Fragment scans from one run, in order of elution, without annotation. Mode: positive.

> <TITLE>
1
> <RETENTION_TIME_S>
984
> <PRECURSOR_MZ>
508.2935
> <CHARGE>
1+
| m/z (Th) | RA |
| ---: | ---: |
| 90.975 | 22 |
| 99.033 | 16 |
| 165.086 | 17 |
| 184.168 | 19 |
| 293.119 | 19 |
| 344.150 | 27 |
| 382.848 | 13 |
| 421.262 | 12 |
| 462.106 | 12 |
| 508.295 | 100 |

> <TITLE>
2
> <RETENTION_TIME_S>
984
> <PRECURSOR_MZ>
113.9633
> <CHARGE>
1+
| m/z (Th) | RA |
| ---: | ---: |
| 69.070 | 40 |
| 70.047 | 17 |
| 72.936 | 100 |
| 72.959 | 11 |

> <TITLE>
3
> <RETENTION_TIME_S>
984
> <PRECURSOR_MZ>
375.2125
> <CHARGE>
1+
| m/z (Th) | RA |
| ---: | ---: |
| 83.082 | 25 |
| 113.094 | 22 |
| 149.055 | 82 |
| 198.938 | 55 |
| 232.904 | 44 |
| 236.134 | 59 |
| 302.214 | 37 |
| 307.861 | 49 |
| 359.217 | 79 |
| 375.212 | 100 |

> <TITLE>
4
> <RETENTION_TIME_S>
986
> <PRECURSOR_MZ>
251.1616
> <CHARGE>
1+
| m/z (Th) | RA |
| ---: | ---: |
| 84.959 | 100 |
| 97.051 | 22 |
| 100.076 | 57 |
| 100.102 | 7 |
| 123.150 | 7 |
| 135.079 | 44 |
| 138.090 | 21 |
| 169.086 | 14 |
| 187.232 | 37 |
| 206.894 | 50 |

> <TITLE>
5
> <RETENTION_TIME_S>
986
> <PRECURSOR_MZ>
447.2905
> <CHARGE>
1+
| m/z (Th) | RA |
| ---: | ---: |
| 82.945 | 6 |
| 122.014 | 5 |
| 139.034 | 8 |
| 212.102 | 5 |
| 242.926 | 6 |
| 243.179 | 3 |
| 395.163 | 6 |
| 415.183 | 4 |
| 417.217 | 4 |
| 447.291 | 100 |

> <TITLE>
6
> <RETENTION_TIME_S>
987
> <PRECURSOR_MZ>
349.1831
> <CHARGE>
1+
| m/z (Th) | RA |
| ---: | ---: |
| 83.086 | 16 |
| 177.086 | 7 |
| 195.068 | 21 |
| 216.913 | 14 |
| 219.866 | 4 |
| 242.923 | 8 |
| 247.192 | 4 |
| 293.043 | 7 |
| 319.187 | 6 |
| 349.181 | 100 |

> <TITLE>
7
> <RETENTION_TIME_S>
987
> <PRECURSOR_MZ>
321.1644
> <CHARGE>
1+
| m/z (Th) | RA |
| ---: | ---: |
| 99.080 | 50 |
| 104.988 | 49 |
| 189.041 | 19 |
| 224.199 | 62 |
| 231.135 | 23 |
| 263.744 | 11 |
| 292.157 | 41 |
| 304.186 | 18 |
| 305.178 | 34 |
| 321.168 | 100 |

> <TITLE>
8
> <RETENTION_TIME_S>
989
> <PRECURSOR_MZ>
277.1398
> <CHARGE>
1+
| m/z (Th) | RA |
| ---: | ---: |
| 80.947 | 25 |
| 82.944 | 27 |
| 83.015 | 6 |
| 141.041 | 5 |
| 149.019 | 9 |
| 167.065 | 18 |
| 202.044 | 15 |
| 234.128 | 15 |
| 259.132 | 9 |
| 277.137 | 100 |

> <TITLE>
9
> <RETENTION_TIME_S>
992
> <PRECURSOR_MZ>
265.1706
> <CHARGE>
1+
| m/z (Th) | RA |
| ---: | ---: |
| 98.095 | 25 |
| 98.975 | 40 |
| 125.097 | 21 |
| 160.909 | 51 |
| 163.002 | 100 |
| 176.868 | 47 |
| 183.068 | 83 |
| 194.917 | 55 |
| 201.080 | 25 |
| 227.124 | 40 |

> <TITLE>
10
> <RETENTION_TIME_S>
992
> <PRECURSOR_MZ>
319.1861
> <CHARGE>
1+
| m/z (Th) | RA |
| ---: | ---: |
| 90.976 | 93 |
| 123.040 | 69 |
| 136.110 | 100 |
| 161.126 | 74 |
| 247.221 | 52 |
| 261.146 | 41 |
| 281.134 | 50 |
| 304.156 | 79 |
| 304.268 | 49 |
| 319.188 | 87 |

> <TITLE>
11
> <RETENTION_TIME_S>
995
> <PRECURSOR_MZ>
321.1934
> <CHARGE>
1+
| m/z (Th) | RA |
| ---: | ---: |
| 72.079 | 81 |
| 84.959 | 87 |
| 164.076 | 43 |
| 216.873 | 79 |
| 234.065 | 19 |
| 249.142 | 100 |
| 249.199 | 11 |
| 263.159 | 89 |
| 290.151 | 19 |
| 303.148 | 54 |

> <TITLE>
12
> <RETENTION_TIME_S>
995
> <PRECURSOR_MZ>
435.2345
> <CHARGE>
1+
| m/z (Th) | RA |
| ---: | ---: |
| 123.041 | 22 |
| 123.939 | 9 |
| 277.175 | 11 |
| 299.122 | 34 |
| 323.265 | 13 |
| 333.061 | 12 |
| 348.182 | 10 |
| 361.128 | 14 |
| 377.225 | 9 |
| 435.232 | 100 |

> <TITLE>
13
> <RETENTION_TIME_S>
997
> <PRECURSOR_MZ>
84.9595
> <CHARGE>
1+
| m/z (Th) | RA |
| ---: | ---: |
| 74.490 | 100 |
| 74.539 | 5 |

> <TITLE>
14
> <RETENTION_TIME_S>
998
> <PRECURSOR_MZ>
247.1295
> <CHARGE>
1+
| m/z (Th) | RA |
| ---: | ---: |
| 90.976 | 34 |
| 90.993 | 10 |
| 111.889 | 46 |
| 141.071 | 100 |
| 160.124 | 10 |
| 175.070 | 80 |
| 175.105 | 11 |
| 190.138 | 16 |
| 212.943 | 16 |
| 232.204 | 40 |

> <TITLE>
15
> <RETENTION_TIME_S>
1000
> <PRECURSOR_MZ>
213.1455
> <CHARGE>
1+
| m/z (Th) | RA |
| ---: | ---: |
| 73.063 | 50 |
| 84.959 | 93 |
| 84.983 | 9 |
| 127.827 | 11 |
| 137.962 | 14 |
| 140.957 | 100 |
| 154.972 | 32 |
| 155.053 | 8 |
| 156.069 | 28 |
| 167.142 | 62 |

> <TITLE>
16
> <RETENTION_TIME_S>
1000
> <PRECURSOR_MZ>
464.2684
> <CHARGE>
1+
| m/z (Th) | RA |
| ---: | ---: |
| 89.060 | 10 |
| 90.974 | 5 |
| 129.985 | 6 |
| 293.135 | 6 |
| 329.165 | 5 |
| 341.057 | 8 |
| 351.173 | 5 |
| 418.219 | 5 |
| 424.142 | 6 |
| 464.269 | 100 |

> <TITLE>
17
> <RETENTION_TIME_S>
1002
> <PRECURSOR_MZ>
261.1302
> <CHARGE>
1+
| m/z (Th) | RA |
| ---: | ---: |
| 79.054 | 12 |
| 79.079 | 2 |
| 94.963 | 9 |
| 109.062 | 9 |
| 109.090 | 1 |
| 156.884 | 10 |
| 203.103 | 4 |
| 243.058 | 2 |
| 259.323 | 2 |
| 261.131 | 100 |

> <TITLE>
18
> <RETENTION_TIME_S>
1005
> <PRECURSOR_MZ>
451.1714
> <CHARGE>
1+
| m/z (Th) | RA |
| ---: | ---: |
| 90.064 | 8 |
| 166.091 | 7 |
| 173.081 | 4 |
| 211.094 | 7 |
| 219.083 | 6 |
| 249.107 | 4 |
| 251.086 | 7 |
| 251.120 | 5 |
| 338.783 | 4 |
| 451.169 | 100 |

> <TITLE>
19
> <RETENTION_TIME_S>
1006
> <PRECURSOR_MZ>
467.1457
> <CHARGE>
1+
| m/z (Th) | RA |
| ---: | ---: |
| 80.026 | 54 |
| 85.073 | 27 |
| 265.139 | 47 |
| 269.109 | 31 |
| 279.119 | 50 |
| 319.116 | 90 |
| 395.258 | 38 |
| 408.200 | 40 |
| 449.240 | 28 |
| 467.140 | 100 |

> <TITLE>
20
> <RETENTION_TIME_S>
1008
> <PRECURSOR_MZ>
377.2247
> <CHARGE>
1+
| m/z (Th) | RA |
| ---: | ---: |
| 80.946 | 22 |
| 85.064 | 25 |
| 90.976 | 31 |
| 166.082 | 35 |
| 193.201 | 14 |
| 217.116 | 19 |
| 312.892 | 24 |
| 332.184 | 34 |
| 333.205 | 22 |
| 377.227 | 100 |

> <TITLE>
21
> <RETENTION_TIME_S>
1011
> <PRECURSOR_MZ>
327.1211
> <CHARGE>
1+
| m/z (Th) | RA |
| ---: | ---: |
| 80.947 | 100 |
| 80.993 | 5 |
| 159.183 | 11 |
| 165.049 | 64 |
| 182.211 | 14 |
| 199.064 | 29 |
| 240.238 | 30 |
| 268.262 | 60 |
| 294.973 | 48 |
| 295.150 | 57 |

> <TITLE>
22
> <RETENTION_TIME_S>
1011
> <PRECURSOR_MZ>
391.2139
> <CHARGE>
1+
| m/z (Th) | RA |
| ---: | ---: |
| 103.031 | 9 |
| 113.059 | 9 |
| 161.054 | 9 |
| 163.113 | 7 |
| 224.946 | 6 |
| 251.126 | 7 |
| 273.146 | 6 |
| 323.180 | 6 |
| 360.216 | 8 |
| 391.210 | 100 |

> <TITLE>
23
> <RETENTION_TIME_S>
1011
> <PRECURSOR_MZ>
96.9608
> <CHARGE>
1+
| m/z (Th) | RA |
| ---: | ---: |
| 67.186 | 22 |
| 80.972 | 100 |

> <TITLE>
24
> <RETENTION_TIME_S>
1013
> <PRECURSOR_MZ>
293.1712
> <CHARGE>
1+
| m/z (Th) | RA |
| ---: | ---: |
| 80.948 | 27 |
| 80.993 | 24 |
| 90.977 | 100 |
| 93.029 | 42 |
| 99.043 | 16 |
| 107.048 | 15 |
| 123.042 | 21 |
| 160.132 | 74 |
| 185.132 | 42 |
| 253.218 | 21 |

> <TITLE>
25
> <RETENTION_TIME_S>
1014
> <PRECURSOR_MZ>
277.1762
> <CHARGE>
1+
| m/z (Th) | RA |
| ---: | ---: |
| 80.948 | 100 |
| 88.950 | 30 |
| 90.975 | 75 |
| 112.961 | 32 |
| 128.062 | 31 |
| 152.140 | 26 |
| 159.080 | 57 |
| 211.093 | 20 |
| 232.089 | 28 |
| 277.173 | 92 |

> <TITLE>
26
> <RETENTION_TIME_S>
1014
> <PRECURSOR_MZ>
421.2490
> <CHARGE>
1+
| m/z (Th) | RA |
| ---: | ---: |
| 72.079 | 81 |
| 82.943 | 87 |
| 93.068 | 55 |
| 202.105 | 100 |
| 315.192 | 92 |
| 342.260 | 56 |
| 347.147 | 61 |
| 389.191 | 59 |
| 389.224 | 77 |
| 407.224 | 65 |

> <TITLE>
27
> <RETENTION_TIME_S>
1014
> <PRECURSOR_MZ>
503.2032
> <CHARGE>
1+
| m/z (Th) | RA |
| ---: | ---: |
| 85.995 | 31 |
| 89.058 | 20 |
| 219.094 | 63 |
| 282.906 | 20 |
| 318.140 | 40 |
| 372.970 | 63 |
| 384.165 | 25 |
| 391.210 | 20 |
| 454.870 | 24 |
| 503.202 | 100 |

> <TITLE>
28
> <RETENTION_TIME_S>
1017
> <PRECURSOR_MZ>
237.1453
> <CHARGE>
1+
| m/z (Th) | RA |
| ---: | ---: |
| 85.063 | 73 |
| 89.058 | 100 |
| 131.084 | 72 |
| 146.910 | 78 |
| 149.134 | 64 |
| 150.915 | 55 |
| 150.939 | 12 |
| 207.094 | 46 |
| 221.147 | 40 |
| 233.026 | 35 |

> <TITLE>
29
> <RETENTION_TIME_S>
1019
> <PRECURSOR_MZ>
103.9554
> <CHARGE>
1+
| m/z (Th) | RA |
| ---: | ---: |
| 62.924 | 42 |
| 62.981 | 100 |
| 63.004 | 9 |

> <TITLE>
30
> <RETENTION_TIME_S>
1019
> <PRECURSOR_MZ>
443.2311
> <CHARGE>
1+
| m/z (Th) | RA |
| ---: | ---: |
| 108.087 | 9 |
| 194.065 | 11 |
| 199.167 | 7 |
| 231.128 | 16 |
| 235.086 | 9 |
| 273.260 | 9 |
| 371.150 | 9 |
| 395.813 | 9 |
| 399.168 | 10 |
| 443.229 | 100 |

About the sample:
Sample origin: Homo sapiens
Acquired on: 6540 Q-TOF LC/MS
Material: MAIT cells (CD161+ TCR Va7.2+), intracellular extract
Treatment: IL-12/IL-18 plus anti-CD3/CD28
Time: 16 h
Study: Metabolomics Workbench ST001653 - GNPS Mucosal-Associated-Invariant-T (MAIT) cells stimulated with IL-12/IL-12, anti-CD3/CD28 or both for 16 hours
